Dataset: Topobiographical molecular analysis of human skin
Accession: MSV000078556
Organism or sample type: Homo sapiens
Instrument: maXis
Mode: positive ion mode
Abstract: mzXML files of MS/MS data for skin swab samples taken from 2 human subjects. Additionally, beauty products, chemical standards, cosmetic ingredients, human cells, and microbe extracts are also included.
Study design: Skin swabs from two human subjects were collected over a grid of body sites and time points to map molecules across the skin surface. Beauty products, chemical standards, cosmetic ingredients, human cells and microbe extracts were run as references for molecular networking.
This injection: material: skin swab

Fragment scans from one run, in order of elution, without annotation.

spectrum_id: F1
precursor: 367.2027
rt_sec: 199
m/z|I(rel)
365.1350|100
367.2072|54
365.1910|29
251.1241|28
309.1646|17
252.1253|7
243.0986|7
167.0673|5
293.1307|5
291.1588|5
217.1236|4
209.0501|4
351.1172|4
203.0600|4
310.1658|4
339.1287|4
344.7129|4
365.2287|4
106.0755|3
121.0593|3
122.0325|3
187.0706|3
336.1258|3
363.2382|3
125.0933|3
197.0815|3
250.0158|3
255.1725|3

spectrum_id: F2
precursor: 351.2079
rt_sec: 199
m/z|I(rel)
293.1618|100
293.1336|81
333.2080|81
349.1885|81
107.0854|72
146.9914|65
295.1565|60
99.0442|58
167.1076|56
323.0855|56
113.0566|54
195.0938|54
207.0943|54
324.4019|54
343.6801|54
161.0973|51
177.0879|51
217.0621|51
236.0916|51
137.0420|49
214.0818|49
234.1461|49
260.0867|49
262.0752|49
91.0482|47
123.0859|47
124.9910|47
149.0499|47

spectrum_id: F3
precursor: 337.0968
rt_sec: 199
m/z|I(rel)
335.1807|100
321.1729|23
119.0487|18
123.0405|16
293.0903|16
301.1745|16
135.1125|16
335.1359|16
257.1453|15
151.0395|15
111.1117|14
141.0720|14
155.0856|14
201.1239|14
205.0878|14
265.1061|14
138.0330|14
189.0378|14
330.1132|14
150.0589|13
195.0935|13
210.0315|13
243.0950|13
259.0841|13
260.0675|13
280.1227|13
175.1434|12
193.0884|12

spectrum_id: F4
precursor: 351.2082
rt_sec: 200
m/z|I(rel)
351.2120|100
235.0913|12
349.1985|11
349.1586|9
315.1868|5
293.1338|5
179.1496|4
161.0670|4
334.2078|4
333.2014|4
109.0675|4
153.0965|4
123.0869|4
187.1619|4
191.0572|4
270.7491|4
105.0664|4
151.0931|4
167.0331|4
331.2015|4
234.0737|3
253.1789|3
349.6548|3
267.1041|3
299.0771|3
307.1871|3
334.1024|3
92.0603|3

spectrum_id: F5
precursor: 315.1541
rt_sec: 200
m/z|I(rel)
279.1367|100
149.0596|60
211.0744|40
225.0904|23
280.1405|22
105.0338|15
107.0475|9
161.0960|8
131.0472|7
150.0630|7
212.0760|7
297.1478|7
191.0847|7
165.0650|6
157.0976|6
242.0834|5
128.0625|5
199.0763|5
171.1001|4
237.0929|4
185.0932|4
129.0700|4
141.0721|4
133.0659|4
226.0909|4
218.0621|4
281.1459|4
106.0354|4

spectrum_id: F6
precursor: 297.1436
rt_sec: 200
m/z|I(rel)
279.1370|100
257.2435|49
280.1382|32
105.0335|31
225.0914|31
211.0759|29
295.1840|22
277.1816|19
199.0724|17
237.0903|17
207.0686|16
295.1492|16
241.0857|16
258.2503|16
239.2377|14
265.1435|14
212.0802|13
131.0463|13
103.0571|13
107.0491|11
277.0963|11
220.1427|11
249.0360|11
131.0872|10
137.0979|10
149.1324|10
179.0742|10
99.0418|10

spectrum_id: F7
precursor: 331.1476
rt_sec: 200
m/z|I(rel)
149.0589|100
105.0328|18
287.1230|12
285.1109|11
277.1763|10
151.0737|10
213.1114|9
295.1927|9
313.1467|8
135.0809|7
169.0868|7
168.0593|6
209.0583|6
286.1198|6
107.0836|6
307.1473|6
198.0681|6
150.0647|6
314.1456|6
155.0337|5
137.0636|5
139.0815|5
288.1233|5
214.0731|5
143.1078|4
249.0894|4
281.1150|4
128.0605|4

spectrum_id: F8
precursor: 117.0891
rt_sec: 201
m/z|I(rel)
117.0907|100
100.9923|6
89.0597|6
98.9745|6
108.9637|6
105.0767|6
90.0683|6

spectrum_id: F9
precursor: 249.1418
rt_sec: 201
m/z|I(rel)
249.1449|100
179.1018|11
117.0916|9
173.0517|9
176.0867|9
189.0824|9
149.0597|8
233.1828|8
169.1261|8
186.0674|8
149.0985|8
168.0728|8
190.0561|8
247.1259|8
165.1269|7
208.1314|7
217.0505|7
103.0536|7
215.1392|7
123.1156|7
132.0610|7
157.0603|7
233.1350|7
129.0353|6
133.1003|6
170.1178|6
187.1130|6
219.0939|6

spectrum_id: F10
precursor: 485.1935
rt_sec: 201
m/z|I(rel)
139.0743|100
185.0797|84
283.1142|42
121.0631|42
153.0527|35
154.0629|26
157.0861|25
301.1301|23
97.0282|18
140.0766|16
241.1058|16
123.0075|15
483.2525|15
91.0550|14
302.1255|13
485.1901|13
284.1219|11
394.1485|10
282.0929|10
369.0895|10
122.0678|9
253.0651|9
483.1619|9
367.1936|9
117.0683|9
155.0609|9
179.0258|9
351.2143|9

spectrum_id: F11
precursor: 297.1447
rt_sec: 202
m/z|I(rel)
279.1372|100
211.0744|66
225.0879|56
257.2481|43
295.1515|27
297.1466|22
107.0493|22
241.0858|20
131.0469|19
133.0620|19
161.0953|19
132.0550|16
199.0776|15
105.0340|15
121.0667|14
237.0884|14
167.1427|14
103.0518|13
181.0681|13
230.0452|13
149.1325|12
188.0115|12
212.0766|12
261.1825|12
280.1398|11
291.1570|11
145.0687|11
197.0553|10

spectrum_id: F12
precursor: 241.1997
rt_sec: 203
m/z|I(rel)
241.2031|100
207.1344|12
225.1142|8
222.1534|8
163.0753|7
155.0337|6
223.1309|6
195.1189|6
207.1040|6
109.0660|5
225.1478|5
226.1568|5
145.0743|5
129.0557|5
137.0933|5
124.1213|5
181.0681|5
199.0627|5
107.0875|4
141.0934|4
164.0847|4
166.1248|4
181.1189|4
208.0827|4
221.1150|4
121.0660|4
131.0850|4
139.1086|4

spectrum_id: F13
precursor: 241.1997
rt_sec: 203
m/z|I(rel)
241.2025|100
209.1516|17
225.1094|17
201.1113|11
207.0977|8
123.1161|7
105.0309|7
207.1343|6
222.1476|6
226.1197|5
181.0908|4
239.1617|4
142.0301|4
209.1184|3
221.1103|3
119.0878|3
121.0988|3
139.1189|3
172.0968|3
204.1153|3
109.0636|3
101.0602|3
123.0075|3
155.0386|3
209.0692|3
239.1184|3
97.0683|3
103.0566|3

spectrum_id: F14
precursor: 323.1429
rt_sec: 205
m/z|I(rel)
323.1451|100
305.1405|12
303.2908|12
109.0686|12
285.2749|12
321.1357|10
266.1139|9
321.1686|9
155.0633|8
146.1034|7
239.0942|7
284.9315|7
301.0503|7
105.0297|7
159.0021|7
245.0611|7
147.0541|7
166.0658|7
173.0893|7
178.0629|7
203.1082|7
119.0878|7
209.1246|7
281.0385|7
295.2454|7
179.0165|6
181.0546|6
181.1188|6

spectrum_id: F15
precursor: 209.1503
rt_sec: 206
m/z|I(rel)
149.0580|100
153.0906|50
105.0331|43
209.1504|38
165.1253|26
151.1104|22
99.0442|20
133.1015|17
93.0687|17
111.0793|17
121.0637|17
191.1407|17
173.1321|16
127.0755|15
149.1325|14
207.0612|14
99.0794|12
109.1006|12
147.1170|12
94.0732|12
131.0872|12
151.0726|11
166.1272|11
192.1465|10
125.0963|10
191.0990|10
133.0613|8
145.0671|8

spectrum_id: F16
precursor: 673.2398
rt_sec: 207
m/z|I(rel)
181.0486|100
151.0388|52
313.0919|47
169.0480|22
125.0572|18
314.0952|18
343.1037|17
137.0572|17
105.0334|16
149.0586|14
119.0878|13
327.1565|13
110.0364|12
123.0814|12
331.1517|11
182.0546|11
278.1530|10
351.1619|10
245.1607|9
634.3807|9
379.1527|8
398.2401|8
313.1732|8
353.1332|8
121.0703|8
123.0383|8
152.0479|8
329.1711|8

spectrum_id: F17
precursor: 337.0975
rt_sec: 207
m/z|I(rel)
335.1801|100
297.0406|47
245.1202|26
304.2080|24
107.0710|23
299.0735|22
97.0280|21
169.1053|21
147.0469|20
240.0759|20
249.0673|20
316.0521|20
145.1006|19
159.1149|19
242.1149|19
302.2105|19
116.9990|18
169.0639|18
303.1548|18
148.0757|17
149.0960|17
192.1338|17
209.0789|17
223.1677|17
263.1062|17
273.1522|17
281.0795|17
297.0690|17

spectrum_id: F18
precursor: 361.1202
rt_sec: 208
m/z|I(rel)
163.0748|100
105.0332|33
164.0788|25
137.0164|9
167.0730|8
329.0992|8
179.0698|7
109.0633|7
143.1038|6
106.0358|6
155.1104|5
278.1066|5
301.1573|5
113.0608|5
218.0680|5
280.2026|5
303.0821|5
135.1148|4
170.0944|4
265.1094|4
301.1170|4
173.0982|4
291.1961|4
337.1436|4
165.0623|4
166.0581|4
199.1103|4
219.1644|4

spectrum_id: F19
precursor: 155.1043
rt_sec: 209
m/z|I(rel)
109.1012|100
155.1050|78
137.0968|55
95.0849|52
119.0828|36
110.1035|27
135.1156|16
111.0798|14
127.1116|14
153.1237|14
117.0700|13
85.0293|10
126.0044|10
93.0664|9
113.0925|9
117.0915|9
133.0498|9
97.0652|8
109.0633|8
128.1132|8
101.0582|8
97.9900|8
130.9770|8
108.0896|7
139.1081|7
149.9663|7
96.0894|7
118.9815|7

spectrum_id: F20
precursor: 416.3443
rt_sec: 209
m/z|I(rel)
233.0792|100
137.0966|94
293.1686|83
234.0761|79
253.1978|79
242.1133|66
379.2529|66
381.2305|62
272.0362|60
159.0773|57
286.1375|57
329.1964|57
177.0905|55
193.0967|55
255.1248|55
223.1588|53
271.1417|53
364.1803|53
403.1151|53
150.0905|51
156.0254|51
173.0500|51
249.1269|51
263.0804|51
358.1195|51
147.1112|49
181.0466|49
189.0050|49

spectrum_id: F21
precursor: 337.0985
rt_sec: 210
m/z|I(rel)
335.1823|100
247.1414|15
185.0761|14
119.0921|13
105.0685|13
275.0814|12
151.0395|12
155.1104|12
177.0853|12
213.0736|12
295.7068|12
296.2095|12
207.1000|11
213.0533|11
246.0643|11
261.0367|11
275.1273|11
303.1964|11
319.1415|11
149.0620|10
263.1707|10
299.7582|10
95.0504|10
107.0483|10
133.0475|10
159.1200|10
166.0786|10
259.1034|10

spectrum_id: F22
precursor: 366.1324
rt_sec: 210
m/z|I(rel)
366.1379|100
139.0720|14
243.1018|10
364.1897|10
309.1636|9
247.0741|9
331.2251|9
279.0656|9
345.1339|8
151.0737|8
195.0966|8
307.1801|8
133.0980|8
223.1292|8
277.0996|8
128.0795|7
201.0930|7
237.1227|7
292.2094|7
160.9904|7
205.0822|7
245.1514|7
259.1546|7
268.1676|7
271.1712|7
282.1194|7
305.1902|7
134.0953|7

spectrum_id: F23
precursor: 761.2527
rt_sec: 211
m/z|I(rel)
181.0495|100
343.0997|39
401.1551|27
344.1133|23
199.0611|21
123.0781|16
131.0860|16
105.0709|15
235.0935|15
107.0484|15
167.0700|15
263.1708|14
140.0444|14
403.1727|14
546.3422|13
265.1009|13
182.0543|12
411.1423|12
449.2462|12
371.0859|11
758.4576|11
405.8983|11
361.1989|11
381.8210|11
419.2172|11
550.7005|11
570.9641|11
606.1899|11

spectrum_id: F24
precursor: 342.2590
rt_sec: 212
m/z|I(rel)
163.0745|100
105.0332|48
164.0777|12
181.0486|12
127.0766|8
325.1618|7
167.1051|7
273.1869|6
325.2011|6
340.1292|5
192.0732|5
285.1867|5
167.8795|4
305.2025|4
123.0406|4
309.1753|4
256.0467|4
106.0387|4
169.1157|4
257.1391|4
259.0971|4
325.0932|4
182.0673|4
283.1480|4
339.1106|4
93.0703|4
121.0616|4
210.1440|4

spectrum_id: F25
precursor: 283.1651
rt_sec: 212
m/z|I(rel)
107.0485|100
283.1649|24
189.1272|21
108.0524|13
147.0782|10
251.1687|8
107.0732|8
131.0804|7
133.0637|6
281.1604|5
190.1328|5
261.0753|5
185.0788|5
257.0306|5
92.0221|5
159.1325|5
182.0994|5
265.2454|5
189.1608|4
215.2032|4
223.0941|4
149.1311|4
200.0877|4
201.1240|4
219.1314|4
113.0967|4
127.1116|4
185.1139|4

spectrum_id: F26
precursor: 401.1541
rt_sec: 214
m/z|I(rel)
383.1485|100
217.0844|54
351.1223|54
167.0689|46
156.0568|44
401.1563|42
371.1515|33
331.1166|30
175.0747|27
190.0739|26
330.1049|23
247.0914|23
246.0667|23
168.0761|22
187.0724|21
233.0573|21
239.0717|20
254.0548|20
208.0524|19
219.0809|19
267.0613|18
282.0893|18
240.0380|18
248.0849|18
235.0714|17
269.0796|17
202.0737|17
293.0744|17

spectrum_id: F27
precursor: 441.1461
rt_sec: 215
m/z|I(rel)
209.1193|100
267.1562|89
438.2612|89
245.1277|83
439.2607|74
339.1180|70
439.1991|68
233.0800|66
331.1040|64
403.2397|60
130.1602|57
156.0651|57
332.1539|57
438.1516|55
268.0408|53
221.1203|51
291.1333|51
294.1262|51
343.1978|51
365.2381|51
391.2174|51
215.0021|49
265.1135|49
273.0966|49
376.1934|49
115.0411|47
145.0160|47
181.0440|47

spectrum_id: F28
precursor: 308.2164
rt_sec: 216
m/z|I(rel)
308.2208|100
247.0664|16
122.0599|15
133.1003|11
127.1086|8
187.1102|8
94.0645|8
256.0775|7
151.1104|7
107.0833|6
174.0637|6
274.0895|6
165.1233|6
178.0762|6
109.0529|6
192.1369|6
211.0210|6
238.0594|6
238.9959|6
154.0549|5
171.0681|5
203.0997|5
259.1514|5
195.1355|5
199.0542|5
221.1675|5
262.2234|5
271.1581|5

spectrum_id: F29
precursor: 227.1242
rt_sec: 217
m/z|I(rel)
227.1269|100
163.1109|63
209.1163|50
181.1204|29
135.1163|27
149.0583|18
145.0993|17
164.1162|15
210.1594|10
211.0996|9
199.1316|8
99.0437|8
135.0801|8
136.1187|8
105.0320|8
115.0609|7
111.0446|7
121.1009|7
209.1534|7
182.1270|6
127.0728|6
109.1005|5
137.1258|5
210.1240|5
193.0828|5
107.0859|5
225.1381|5
119.0877|5

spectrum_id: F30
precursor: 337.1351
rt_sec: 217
m/z|I(rel)
337.1399|100
207.1371|41
335.2190|30
250.1572|28
335.1787|25
290.1128|24
265.1384|23
159.1149|22
171.1044|22
267.2339|22
320.1759|22
321.2066|22
138.0983|21
249.1112|21
185.0625|20
198.1267|20
209.1162|20
119.0856|19
186.1215|19
193.1243|19
201.0647|19
105.0338|18
167.1152|18
174.1344|18
263.0642|18
275.0942|18
277.0432|18
125.0599|17

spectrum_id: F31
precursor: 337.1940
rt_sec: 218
m/z|I(rel)
335.1806|100
175.1145|33
257.2633|32
119.0878|30
275.0548|30
335.1410|30
236.1460|29
255.1757|29
179.0778|26
320.1618|26
175.0697|24
247.0008|24
311.1127|24
335.2844|24
107.0463|23
120.0792|23
142.0774|23
262.1783|23
276.1274|23
309.1031|23
319.0955|23
169.1286|22
213.0184|22
259.1354|22
199.1480|21
205.1590|20
219.0320|20
223.1664|20

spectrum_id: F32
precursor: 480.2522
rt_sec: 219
m/z|I(rel)
283.1675|100
107.0482|35
284.1738|19
147.0807|9
108.0500|8
461.2391|6
189.1285|6
349.1790|5
285.1736|5
265.1565|4
373.1754|4
307.1678|4
269.0962|4
145.0484|4
275.1767|4
418.0441|3
201.0083|3
235.1723|3
251.1015|3
107.8562|3
173.0945|3
193.1602|3
229.1051|3
247.1070|3
285.2805|3
180.0901|3
211.1018|3
291.1284|3

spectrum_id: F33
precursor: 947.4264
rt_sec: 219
m/z|I(rel)
485.2094|100
486.2189|33
193.0470|16
481.2567|13
501.1765|12
609.2280|12
482.2514|12
105.0725|11
434.2756|11
171.1228|11
487.2155|11
713.8319|11
155.1078|10
735.0256|10
149.1008|10
363.0979|10
632.3604|10
147.1216|9
534.1194|9
579.2836|9
125.0955|9
135.0801|9
198.0931|9
283.1770|9
379.7335|9
398.1448|9
942.9448|9
106.0735|9

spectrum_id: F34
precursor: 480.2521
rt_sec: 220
m/z|I(rel)
283.1678|100
107.0478|35
284.1709|30
415.1412|17
285.1738|13
307.6715|10
193.0857|9
252.0728|9
416.1155|9
149.0960|9
193.0470|9
267.1592|9
447.2690|9
139.1095|8
161.0619|8
394.1364|8
213.0532|8
264.0390|8
423.2144|8
435.2042|8
454.2082|8
223.0667|8
305.1658|8
321.1230|8
467.0558|8
227.1217|7
263.0320|7
353.2364|7

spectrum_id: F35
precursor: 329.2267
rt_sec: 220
m/z|I(rel)
149.0594|100
279.1940|44
105.0316|30
286.2811|29
95.0853|19
189.1280|19
291.1930|17
155.1073|17
297.2061|16
293.2051|15
275.1978|14
227.1683|11
211.0729|11
127.1060|11
183.1365|11
277.1770|11
292.1992|11
235.1053|10
298.0978|10
135.1171|10
254.0526|9
276.1902|9
282.1194|9
311.2257|9
112.1136|9
266.0976|9
288.0846|9
299.1698|9

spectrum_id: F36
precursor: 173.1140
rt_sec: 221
m/z|I(rel)
155.1056|100
137.0954|47
109.1002|31
95.0842|28
119.0827|22
113.0566|21
171.0993|19
91.0558|18
99.0439|16
111.0462|13
96.0898|11
127.1087|11
156.1105|11
135.0769|10
110.1052|8
140.9611|7
113.0968|7
129.0647|7
142.0514|7
146.0572|6
151.0738|6
155.0163|6
109.0624|6
139.0026|6
93.0722|6
127.0533|6
153.0867|6
131.0462|6

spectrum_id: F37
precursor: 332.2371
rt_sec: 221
m/z|I(rel)
149.0590|100
150.0637|18
279.1955|16
105.0326|13
297.2050|8
280.2048|8
209.1143|7
297.1736|7
295.1873|6
155.1064|6
171.0993|6
141.0933|5
233.1949|5
173.0632|4
256.1326|4
130.0785|4
147.0469|4
151.0640|4
263.1074|4
283.9357|4
184.1118|4
261.1853|4
267.1950|4
274.0369|4
314.2380|4
125.0911|4
141.1099|4
152.0663|4

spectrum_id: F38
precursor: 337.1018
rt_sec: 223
m/z|I(rel)
337.1045|100
335.1821|29
105.0356|5
147.0855|5
122.0699|5
161.1503|4
219.1350|4
311.0811|4
145.0671|4
203.1082|4
255.1693|4
279.1087|4
153.1235|4
219.2027|4
227.9421|4
286.1913|4
320.0836|4
335.1352|4
127.1093|4
142.0774|4
223.0876|4
238.0839|4
290.1772|4
290.2145|4
303.1894|4
318.1657|4
320.1867|4
125.0933|3

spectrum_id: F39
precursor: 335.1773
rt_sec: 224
m/z|I(rel)
335.1816|100
149.0620|27
150.0638|20
105.0289|17
333.1876|17
214.1050|11
220.1397|11
333.1625|11
165.1626|10
151.0788|10
285.0456|10
333.1159|9
101.0562|9
214.0643|9
280.1460|9
291.1093|9
108.0876|8
145.0527|8
161.0973|8
237.0573|8
285.1899|8
313.0901|8
181.0439|8
265.1353|8
301.1780|8
310.9023|8
183.1015|8
209.1508|8

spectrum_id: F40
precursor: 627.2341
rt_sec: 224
m/z|I(rel)
209.0801|100
417.1538|24
149.0593|24
167.0711|19
191.0696|18
385.1287|16
210.0832|15
192.0731|13
163.0740|12
357.1324|11
95.0116|10
177.0545|10
153.0921|10
418.1596|9
137.0606|8
326.1086|8
181.0861|8
181.0493|8
399.1416|7
187.1128|7
263.0939|7
335.1824|7
121.0629|7
416.1479|7
625.3310|7
426.1602|6
233.0794|6
448.2912|6

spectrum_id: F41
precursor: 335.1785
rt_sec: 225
m/z|I(rel)
335.1819|100
150.0612|18
149.0587|16
333.2072|12
139.0532|9
106.0346|8
139.1081|7
165.0936|7
207.1343|7
230.0902|6
194.0953|6
179.0644|6
274.0532|6
277.1458|6
299.2133|6
147.0758|5
258.1217|5
291.0991|5
332.7517|5
99.0101|5
185.0787|5
211.1451|5
259.1476|5
298.1390|5
147.1144|5
221.1494|5
278.1031|5
112.0841|5

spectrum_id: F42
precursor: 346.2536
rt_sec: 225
m/z|I(rel)
311.2210|100
211.1692|48
293.2095|38
164.0792|29
163.0745|29
193.1573|24
275.2020|20
212.1775|16
346.2488|15
109.0620|15
312.2255|14
227.1605|12
165.0892|11
294.2150|11
123.1154|10
205.0393|10
295.2111|10
119.0868|10
309.2041|10
239.1771|9
194.1685|8
155.1058|8
183.0942|8
207.1371|8
123.0790|8
209.1507|7
138.0446|7
276.2005|7

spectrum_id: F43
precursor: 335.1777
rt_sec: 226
m/z|I(rel)
335.1810|100
149.0592|21
151.0688|8
237.1093|8
333.1621|8
150.0629|8
298.1527|8
297.2025|7
105.0342|6
129.0691|6
91.0577|6
150.1367|6
288.2398|5
167.1024|5
210.1640|5
299.2041|5
106.0346|5
157.0651|5
219.0966|5
296.0383|5
151.0908|4
151.1103|4
198.0483|4
234.2403|4
252.0537|4
261.0719|4
283.1688|4
293.1839|4

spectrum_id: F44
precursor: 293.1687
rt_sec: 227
m/z|I(rel)
293.1704|100
209.1165|62
149.1314|17
277.1750|16
127.1098|16
277.2185|16
291.1520|16
137.0932|14
189.1301|13
121.1074|13
175.1472|11
257.1930|11
264.1164|11
263.1028|11
211.1161|10
194.1607|10
277.0563|10
151.1152|9
164.1166|9
184.0900|9
283.1688|9
286.1037|9
114.9585|9
139.0790|9
143.0863|9
210.1251|9
253.1185|9
97.9879|9

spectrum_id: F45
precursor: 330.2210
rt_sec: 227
m/z|I(rel)
295.1905|100
149.0587|87
209.1174|50
277.1777|17
105.0330|16
197.1172|16
150.0612|14
296.1924|10
149.0935|9
210.1160|7
155.1087|7
259.1658|7
305.0858|7
181.1267|6
311.1089|6
99.0753|6
144.0606|6
150.1294|5
183.0987|5
255.2104|5
108.0854|5
138.0679|5
142.0750|5
285.1830|5
291.1872|5
298.0531|5
153.0496|5
276.0314|5

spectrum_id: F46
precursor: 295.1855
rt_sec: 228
m/z|I(rel)
209.1156|100
293.1734|47
121.1009|37
191.1064|35
277.1819|24
276.1566|22
295.1866|20
105.0696|19
127.1143|18
128.1132|16
293.1337|16
224.0909|14
277.2187|14
210.1197|13
237.0908|13
175.1460|12
275.1579|12
155.1079|11
275.1958|11
129.0759|11
109.0649|10
181.1205|10
149.0567|10
177.0932|10
197.1225|10
253.1051|10
107.0483|9
153.0918|9

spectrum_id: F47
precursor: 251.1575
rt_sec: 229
m/z|I(rel)
249.1414|100
191.1430|60
134.0688|52
185.0464|47
209.0646|47
245.0581|45
155.1051|43
184.0767|43
216.1492|43
218.0651|43
192.0925|41
220.1044|41
234.1480|41
236.1736|41
145.1033|40
181.0573|40
193.1382|40
133.9710|38
160.9863|38
161.0292|38
166.0889|38
173.0919|38
177.0932|38
182.0700|38
233.1524|38
241.0967|38
121.1010|36
127.1116|36

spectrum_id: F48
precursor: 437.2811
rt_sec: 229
m/z|I(rel)
437.2844|100
435.2318|33
435.2656|32
125.0956|11
293.1380|10
281.1719|9
193.1244|8
399.2208|8
209.1499|8
245.1492|7
115.0567|7
201.0845|7
422.1314|7
226.0670|7
285.1699|7
319.1559|7
123.0780|7
137.1305|7
165.0885|7
205.1212|7
209.1174|7
370.2093|7
403.2763|7
110.0706|6
137.0584|6
347.1165|6
151.0713|6
188.0905|6

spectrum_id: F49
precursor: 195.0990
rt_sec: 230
m/z|I(rel)
105.0332|100
106.0350|15
135.1158|15
123.0430|12
177.0896|9
133.1013|9
175.1450|8
119.0870|7
161.0569|5
193.1593|5
153.1309|4
149.0984|4
91.0520|4
193.0884|4
133.0819|3
171.0603|3
152.0797|3
159.1149|3
151.9596|3
134.1040|3
137.0943|3
148.1241|3
152.1385|3
165.0093|3
181.0626|3
148.0031|3
173.1337|3
144.9617|3

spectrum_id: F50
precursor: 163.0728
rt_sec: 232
m/z|I(rel)
105.0325|100
163.0752|56
106.0382|19
116.0569|15
123.1155|7
90.0211|7
95.0136|7
123.0824|7
131.0462|7
142.8748|6
137.0979|5

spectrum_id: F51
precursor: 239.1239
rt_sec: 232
m/z|I(rel)
163.0751|100
105.0327|72
164.0778|15
106.0375|9
91.0502|5
95.0950|4
208.0625|4
142.9984|3
181.0975|3
195.0438|3
109.0654|3
121.0966|3
105.0685|3
152.0724|3
194.1037|3
229.1022|3
111.0908|3
121.0659|3
197.1331|3
239.1251|3
151.1495|3
167.0459|3
179.1443|3
119.0900|2
154.9866|2
179.0033|2
223.1167|2
